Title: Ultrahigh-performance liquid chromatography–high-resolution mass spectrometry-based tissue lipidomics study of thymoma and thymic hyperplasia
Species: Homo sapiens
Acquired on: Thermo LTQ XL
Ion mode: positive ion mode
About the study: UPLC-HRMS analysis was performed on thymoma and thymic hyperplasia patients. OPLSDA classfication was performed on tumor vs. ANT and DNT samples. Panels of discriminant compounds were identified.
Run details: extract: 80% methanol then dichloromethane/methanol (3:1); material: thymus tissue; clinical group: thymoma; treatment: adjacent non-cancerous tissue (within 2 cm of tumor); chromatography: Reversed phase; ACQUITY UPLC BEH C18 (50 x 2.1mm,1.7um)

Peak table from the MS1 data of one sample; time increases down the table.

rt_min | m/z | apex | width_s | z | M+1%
1.28 | 650.437 | 4.7e4 | 8 | 1 | 29
1.28 | 105.042 | 4.6e4 | 8 | - | -
1.28 | 694.462 | 2.9e4 | 6 | 1 | 30
1.28 | 320.234 | 2.1e4 | 8 | - | -
1.28 | 674.437 | 1.7e4 | 6 | - | -
1.28 | 693.478 | 1.5e4 | 8 | - | -
1.28 | 196.851 | 1.5e4 | 11 | - | -
1.28 | 198.735 | 9.2e3 | 15 | - | -
1.28 | 429.220 | 6.9e3 | 15 | - | -
1.28 | 472.340 | 6.5e3 | 5 | - | -
1.28 | 906.567 | 5.8e3 | 17 | 1 | 67
1.28 | 624.385 | 5.7e3 | 10 | - | -
1.28 | 618.075 | 5.4e3 | 15 | - | -
1.29 | 917.783 | 4.9e4 | 9 | 1 | 69
1.29 | 648.421 | 2.2e4 | 9 | 1 | 35
1.29 | 437.192 | 1.8e4 | 10 | - | -
1.29 | 563.525 | 1.4e4 | 10 | - | -
1.29 | 408.366 | 1.3e4 | 6 | - | -
1.29 | 650.401 | 1.3e4 | 4 | 1 | 39
1.29 | 788.542 | 7.1e3 | 15 | - | -
1.29 | 838.540 | 6.6e3 | 8 | - | -
1.31 | 353.265 | 5.2e4 | 5 | 1 | 17
1.31 | 534.353 | 3.5e4 | 9 | 1 | 21
1.31 | 227.212 | 3.0e4 | 10 | - | -
1.31 | 226.180 | 2.7e4 | 6 | - | -
1.31 | 282.289 | 1.2e4 | 5 | - | -
1.31 | 146.165 | 1.0e4 | 9 | - | -
1.31 | 453.166 | 9.5e3 | 12 | - | -
1.31 | 563.579 | 9.4e3 | 6 | - | -
1.31 | 678.579 | 9.1e3 | 7 | 1 | 44
1.31 | 107.085 | 8.8e3 | 5 | - | -
1.31 | 149.132 | 7.8e3 | 4 | - | -
1.31 | 802.519 | 7.6e3 | 9 | 1 | 49
1.31 | 964.710 | 6.9e3 | 5 | - | -
1.31 | 746.493 | 5.6e3 | 5 | - | -
1.32 | 227.164 | 4.1e4 | 6 | - | -
1.32 | 163.148 | 3.9e4 | 5 | - | -
1.32 | 691.526 | 3.7e4 | 5 | 1 | 29
1.32 | 793.624 | 3.0e4 | 4 | 1 | 44
1.32 | 688.452 | 2.6e4 | 7 | 1 | 39
1.32 | 771.642 | 2.6e4 | 5 | 1 | 48
1.32 | 209.153 | 2.6e4 | 6 | - | -
1.32 | 685.517 | 1.9e4 | 6 | 1 | 25
1.32 | 191.143 | 1.9e4 | 6 | - | -
1.32 | 634.535 | 1.9e4 | 5 | 1 | 38
1.32 | 682.517 | 1.9e4 | 8 | 1 | 44
1.32 | 250.177 | 1.8e4 | 6 | - | -
1.32 | 707.499 | 1.6e4 | 6 | 1 | 36
1.32 | 828.535 | 1.5e4 | 8 | 1 | 44
1.32 | 830.551 | 1.4e4 | 11 | - | -
1.32 | 266.172 | 1.3e4 | 6 | - | -
1.32 | 686.572 | 1.3e4 | 6 | - | -
1.32 | 181.158 | 1.2e4 | 6 | - | -
1.32 | 198.185 | 1.1e4 | 6 | - | -
1.32 | 362.302 | 1.1e4 | 5 | - | -
1.32 | 689.578 | 1.0e4 | 5 | - | -
1.32 | 211.169 | 9.2e3 | 6 | - | -
1.32 | 415.235 | 9.2e3 | 8 | - | -
1.32 | 209.177 | 9.0e3 | 5 | - | -
1.32 | 221.175 | 8.9e3 | 4 | - | -
1.32 | 897.445 | 8.6e3 | 10 | 1 | 72
1.32 | 156.076 | 8.5e3 | 14 | - | -
1.32 | 904.550 | 7.9e3 | 22 | 1 | 58
1.32 | 403.352 | 7.7e3 | 5 | - | -
1.32 | 662.437 | 7.5e3 | 7 | - | -
1.32 | 872.562 | 7.2e3 | 31 | - | -
1.32 | 193.158 | 7.1e3 | 4 | - | -
1.32 | 131.085 | 7.1e3 | 9 | - | -
1.32 | 696.506 | 6.5e3 | 7 | - | -
1.32 | 920.684 | 6.2e3 | 6 | - | -
1.32 | 175.148 | 5.8e3 | 4 | - | -
1.32 | 916.750 | 5.6e3 | 5 | - | -
1.32 | 770.492 | 5.3e3 | 7 | - | -
1.32 | 348.286 | 5.3e3 | 4 | - | -
1.32 | 719.466 | 5.0e3 | 13 | - | -
1.34 | 664.453 | 5.5e4 | 7 | 1 | 40
1.34 | 348.310 | 2.2e4 | 6 | - | -
1.34 | 344.261 | 1.9e4 | 6 | - | -
1.34 | 790.556 | 1.8e4 | 6 | - | -
1.34 | 270.243 | 1.6e4 | 11 | - | -
1.34 | 401.246 | 1.6e4 | 9 | - | -
1.34 | 622.369 | 1.6e4 | 8 | 1 | 31
1.34 | 1198.024 | 9.9e3 | 5 | 1 | 71
1.34 | 606.374 | 9.3e3 | 10 | - | -
1.34 | 888.556 | 8.7e3 | 19 | 1 | 59
1.34 | 406.328 | 8.2e3 | 7 | - | -
1.34 | 331.284 | 7.1e3 | 8 | - | -
1.34 | 690.529 | 6.6e3 | 4 | - | -
1.34 | 429.213 | 5.5e3 | 9 | - | -
1.36 | 608.390 | 3.4e4 | 6 | 1 | 34
1.36 | 294.279 | 1.3e4 | 9 | - | -
1.36 | 786.525 | 1.0e4 | 8 | - | -
1.36 | 461.303 | 9.8e3 | 8 | - | -
1.36 | 966.788 | 8.8e3 | 6 | 1 | 45
1.36 | 244.197 | 8.2e3 | 8 | - | -
1.36 | 632.389 | 6.9e3 | 7 | - | -
1.36 | 864.521 | 5.2e3 | 11 | - | -
1.36 | 158.117 | 5.1e3 | 41 | - | -
1.37 | 296.294 | 1.0e4 | 8 | - | -
1.37 | 427.319 | 5.1e3 | 5 | - | -
